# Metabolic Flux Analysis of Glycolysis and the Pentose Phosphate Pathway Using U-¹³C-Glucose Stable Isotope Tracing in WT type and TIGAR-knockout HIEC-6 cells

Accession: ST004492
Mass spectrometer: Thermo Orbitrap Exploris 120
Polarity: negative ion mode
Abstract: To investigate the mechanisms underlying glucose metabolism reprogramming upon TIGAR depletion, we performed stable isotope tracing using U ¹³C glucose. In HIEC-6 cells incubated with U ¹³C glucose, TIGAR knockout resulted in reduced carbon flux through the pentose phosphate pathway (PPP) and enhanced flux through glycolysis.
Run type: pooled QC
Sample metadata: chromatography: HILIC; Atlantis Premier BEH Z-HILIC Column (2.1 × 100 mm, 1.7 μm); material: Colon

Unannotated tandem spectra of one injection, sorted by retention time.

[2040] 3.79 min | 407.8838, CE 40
76.998:3%
168.042:3%
201.072:37%
202.079:100%
202.978:3%
203.052:3%
203.087:95%
211.929:5%
262.188:3%
265.821:3%
331.958:3%

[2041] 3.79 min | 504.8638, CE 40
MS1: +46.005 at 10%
59.014:4%
74.888:3%
201.072:44%
202.079:100%
203.087:96%
211.931:7%
247.301:3%
333.393:3%
423.290:3%

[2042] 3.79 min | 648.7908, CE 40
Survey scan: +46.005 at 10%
88.954:3%
201.030:3%
201.071:34%
202.079:91%
203.087:100%
607.146:4%

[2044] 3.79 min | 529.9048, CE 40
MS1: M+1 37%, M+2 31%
59.014:14%
201.072:43%
202.079:100%
203.087:100%
233.193:3%
235.975:13%
363.994:3%

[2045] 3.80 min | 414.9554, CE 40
59.014:9%
141.017:3%
185.028:3%
201.072:35%
202.079:100%
203.087:98%
221.158:3%

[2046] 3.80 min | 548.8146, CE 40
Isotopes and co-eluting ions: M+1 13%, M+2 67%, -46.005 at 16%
52.020:2%
59.014:3%
116.973:4%
201.072:33%
202.055:2%
202.079:100%
203.087:96%
230.775:3%

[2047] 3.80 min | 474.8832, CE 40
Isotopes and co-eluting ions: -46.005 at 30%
59.014:9%
105.941:2%
201.072:37%
202.079:100%
203.087:95%
207.821:3%
246.763:3%

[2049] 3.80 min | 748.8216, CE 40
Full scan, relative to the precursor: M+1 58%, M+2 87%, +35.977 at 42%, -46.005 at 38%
109.925:3%
132.944:5%
176.935:5%
201.071:43%
202.056:6%
202.079:98%
203.051:3%
203.087:100%
265.091:3%
470.347:3%
486.343:3%
514.195:3%
560.209:3%

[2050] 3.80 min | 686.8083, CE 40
59.014:7%
156.992:5%
201.071:32%
202.022:3%
202.079:91%
203.087:100%
392.886:3%

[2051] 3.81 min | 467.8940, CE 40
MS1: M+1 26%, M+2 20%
77.891:3%
201.072:39%
202.079:95%
203.087:100%
229.930:3%
271.941:3%
444.666:4%
448.400:3%

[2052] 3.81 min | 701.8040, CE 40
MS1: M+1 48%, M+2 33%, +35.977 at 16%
58.975:3%
201.072:37%
202.079:100%
203.087:95%
392.800:3%
537.075:3%
628.156:3%

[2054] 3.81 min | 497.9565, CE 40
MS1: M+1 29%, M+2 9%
59.014:5%
201.071:36%
202.079:97%
203.087:100%
205.774:3%
215.125:3%
235.974:4%
469.132:3%

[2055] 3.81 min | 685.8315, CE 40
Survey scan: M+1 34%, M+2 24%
60.039:3%
201.071:33%
202.079:95%
203.087:100%
607.158:3%

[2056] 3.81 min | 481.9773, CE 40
158.925:4%
201.071:41%
202.079:94%
203.087:100%
312.147:3%

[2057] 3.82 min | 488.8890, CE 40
75.923:3%
98.050:3%
136.979:3%
173.998:3%
201.071:36%
202.079:100%
203.087:95%
211.931:5%

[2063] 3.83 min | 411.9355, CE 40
59.014:13%
82.874:3%
201.071:43%
202.079:100%
203.087:99%
235.975:7%

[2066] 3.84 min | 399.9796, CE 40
59.014:3%
201.071:40%
202.054:2%
202.079:97%
202.978:3%
203.087:100%

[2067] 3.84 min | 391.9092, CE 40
201.028:2%
201.072:37%
202.079:92%
202.977:3%
203.087:100%
211.931:2%
219.081:3%

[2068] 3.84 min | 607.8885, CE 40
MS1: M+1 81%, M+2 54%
59.014:2%
201.072:36%
202.079:100%
202.977:3%
203.087:99%

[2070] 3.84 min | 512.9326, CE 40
59.014:9%
201.027:2%
201.071:36%
202.079:99%
203.087:100%
235.975:6%

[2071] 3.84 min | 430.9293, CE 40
59.014:3%
153.808:2%
201.071:42%
202.079:93%
203.087:100%
219.082:3%

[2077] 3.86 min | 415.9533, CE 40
59.014:6%
201.071:43%
202.079:91%
202.978:2%
203.087:100%
219.082:3%
235.975:2%

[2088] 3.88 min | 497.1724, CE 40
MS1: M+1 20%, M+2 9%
79.957:15%
201.071:4%
202.079:9%
203.087:8%
237.092:100%
497.172:15%

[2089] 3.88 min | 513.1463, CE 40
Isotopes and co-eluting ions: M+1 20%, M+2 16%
79.957:25%
106.981:2%
201.071:26%
202.079:61%
203.087:60%
237.060:2%
237.092:100%
238.094:96%

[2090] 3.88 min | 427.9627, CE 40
201.071:40%
202.079:96%
203.087:100%
219.082:4%
329.986:8%

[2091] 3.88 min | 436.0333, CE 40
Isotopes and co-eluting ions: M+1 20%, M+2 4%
51.958:3%
55.917:2%
59.014:20%
141.017:12%
201.072:38%
202.079:99%
203.087:100%
354.032:3%

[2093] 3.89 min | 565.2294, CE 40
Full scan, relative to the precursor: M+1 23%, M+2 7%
79.957:17%
127.051:3%
145.062:4%
181.062:3%
201.071:9%
202.079:23%
203.087:23%
237.091:100%
327.131:17%

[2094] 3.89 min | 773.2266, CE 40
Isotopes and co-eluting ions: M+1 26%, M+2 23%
79.957:12%
201.071:9%
202.079:21%
203.087:20%
237.092:100%
238.094:7%
239.088:8%
497.173:19%
513.146:5%

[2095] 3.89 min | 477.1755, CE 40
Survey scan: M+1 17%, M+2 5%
79.957:14%
201.072:45%
202.079:96%
202.978:4%
203.052:2%
203.087:100%
237.091:96%
239.092:5%

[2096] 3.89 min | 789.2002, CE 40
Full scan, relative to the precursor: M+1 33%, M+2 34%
79.957:10%
201.072:12%
202.079:27%
203.087:30%
237.092:100%
513.146:27%
